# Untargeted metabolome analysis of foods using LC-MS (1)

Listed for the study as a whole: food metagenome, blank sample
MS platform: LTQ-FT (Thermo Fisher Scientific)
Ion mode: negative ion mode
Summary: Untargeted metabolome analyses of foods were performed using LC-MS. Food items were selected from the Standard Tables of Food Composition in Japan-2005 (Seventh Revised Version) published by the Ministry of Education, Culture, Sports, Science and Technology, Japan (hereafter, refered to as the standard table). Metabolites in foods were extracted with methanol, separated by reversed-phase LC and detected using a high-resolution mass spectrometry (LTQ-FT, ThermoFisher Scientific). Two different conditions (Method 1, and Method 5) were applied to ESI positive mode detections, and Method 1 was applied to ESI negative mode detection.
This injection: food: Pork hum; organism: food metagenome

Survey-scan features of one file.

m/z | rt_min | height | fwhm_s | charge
451.205 | 10.18 | 9.8e5 | 23 | 1
225.099 | 10.29 | 5.9e5 | 18 | 1
925.401 | 10.31 | 1.5e5 | 9 | 1
473.187 | 10.34 | 1.2e6 | 11 | 1
947.383 | 10.34 | 1.9e5 | 9 | 1
699.294 | 10.34 | 9.4e4 | 11 | 1
721.275 | 10.37 | 6.0e5 | 9 | 1
969.365 | 10.37 | 3.1e5 | 9 | 1
1217.455 | 10.37 | 1.3e5 | 9 | 1
541.175 | 10.40 | 3.3e5 | 15 | 1
1037.353 | 10.40 | 1.7e5 | 9 | 1
609.163 | 10.43 | 3.3e5 | 18 | 1
789.263 | 10.43 | 3.1e5 | 11 | 1
857.252 | 10.43 | 2.1e5 | 13 | 1
1105.340 | 10.43 | 9.6e4 | 11 | 1
925.239 | 10.46 | 2.1e5 | 14 | 1
993.227 | 10.46 | 2.0e5 | 14 | 1
293.087 | 10.46 | 1.5e5 | 39 | -
745.136 | 10.50 | 3.0e5 | 16 | 1
677.150 | 10.50 | 2.8e5 | 16 | 1
1061.214 | 10.50 | 1.3e5 | 14 | 1
361.074 | 10.50 | 1.1e5 | 20 | 1
813.124 | 10.53 | 3.0e5 | 14 | 1
1129.201 | 10.53 | 1.0e5 | 14 | 1
881.112 | 10.56 | 2.9e5 | 14 | 1
949.099 | 10.56 | 2.4e5 | 12 | 1
497.049 | 10.56 | 1.8e5 | 18 | 1
429.062 | 10.56 | 1.4e5 | 18 | -
768.998 | 10.60 | 3.6e5 | 12 | 1
633.024 | 10.60 | 3.3e5 | 14 | 1
701.010 | 10.60 | 3.1e5 | 14 | 1
836.986 | 10.60 | 3.0e5 | 12 | 1
565.036 | 10.60 | 2.7e5 | 16 | 1
1017.087 | 10.60 | 2.1e5 | 14 | 1
1085.075 | 10.60 | 1.4e5 | 14 | 1
1040.948 | 10.60 | 1.2e5 | 12 | -
452.923 | 10.60 | 9.0e4 | 10 | -
904.973 | 10.64 | 2.4e5 | 12 | 1
588.897 | 10.64 | 1.8e5 | 10 | -
972.961 | 10.64 | 1.8e5 | 10 | 1
656.885 | 10.64 | 1.6e5 | 10 | -
520.910 | 10.64 | 1.2e5 | 14 | 1
724.871 | 10.64 | 1.1e5 | 12 | -
316.948 | 10.64 | 8.8e4 | 14 | -
384.935 | 10.64 | 8.5e4 | 14 | -
792.859 | 10.64 | 8.5e4 | 10 | -
594.854 | 10.70 | 9.5e4 | 13 | -
910.930 | 10.70 | 8.5e4 | 14 | -
978.917 | 10.70 | 8.3e4 | 12 | -
644.936 | 10.74 | 9.0e4 | 10 | -
638.980 | 10.77 | 1.1e5 | 14 | -
706.967 | 10.77 | 1.1e5 | 14 | -
570.993 | 10.77 | 9.8e4 | 15 | -
503.005 | 10.77 | 8.8e4 | 12 | -
712.923 | 10.77 | 8.5e4 | 10 | -
774.954 | 10.81 | 1.1e5 | 13 | -
842.942 | 10.81 | 8.3e4 | 14 | -
836.986 | 10.84 | 9.4e4 | 9 | -
801.042 | 10.89 | 1.4e5 | 13 | 1
869.030 | 10.89 | 1.3e5 | 13 | -
937.017 | 10.89 | 1.1e5 | 11 | -
824.903 | 10.89 | 1.1e5 | 13 | -
1005.005 | 10.89 | 8.9e4 | 9 | -
620.941 | 10.93 | 1.8e5 | 15 | -
688.928 | 10.93 | 1.7e5 | 15 | -
643.086 | 10.93 | 1.5e5 | 15 | -
552.954 | 10.93 | 1.2e5 | 13 | -
756.916 | 10.93 | 1.2e5 | 15 | -
598.959 | 10.93 | 1.0e5 | 15 | -
902.953 | 10.96 | 2.0e5 | 11 | 1
507.111 | 10.96 | 1.3e5 | 13 | -
575.098 | 10.96 | 1.3e5 | 13 | -
711.073 | 10.96 | 1.3e5 | 13 | -
744.995 | 10.96 | 1.2e5 | 11 | -
530.972 | 10.96 | 1.1e5 | 15 | -
1015.066 | 10.96 | 1.1e5 | 11 | 1
462.985 | 10.96 | 1.0e5 | 15 | 1
1124.128 | 10.96 | 1.0e5 | 95 | -
970.941 | 10.96 | 8.9e4 | 11 | 1
1122.375 | 10.96 | 7.8e4 | 83 | -
541.034 | 10.99 | 3.3e5 | 9 | -
766.977 | 10.99 | 3.0e5 | 9 | 1
609.021 | 10.99 | 2.8e5 | 9 | 1
259.022 | 10.99 | 2.7e5 | 15 | -
823.045 | 10.99 | 2.7e5 | 9 | 1
834.965 | 10.99 | 2.5e5 | 11 | 1
698.990 | 10.99 | 2.4e5 | 9 | 1
677.008 | 10.99 | 2.4e5 | 11 | 1
981.004 | 10.99 | 1.8e5 | 9 | -
913.016 | 10.99 | 1.6e5 | 9 | -
327.010 | 10.99 | 1.5e5 | 13 | -
789.122 | 10.99 | 1.5e5 | 9 | -
519.052 | 10.99 | 1.3e5 | 9 | -
947.079 | 10.99 | 1.3e5 | 13 | -
891.033 | 10.99 | 1.2e5 | 9 | 1
1024.965 | 10.99 | 1.2e5 | 9 | -
631.003 | 10.99 | 1.1e5 | 9 | -
857.110 | 10.99 | 1.1e5 | 11 | 1
801.062 | 10.99 | 1.0e5 | 7 | -
484.967 | 10.99 | 1.0e5 | 13 | -
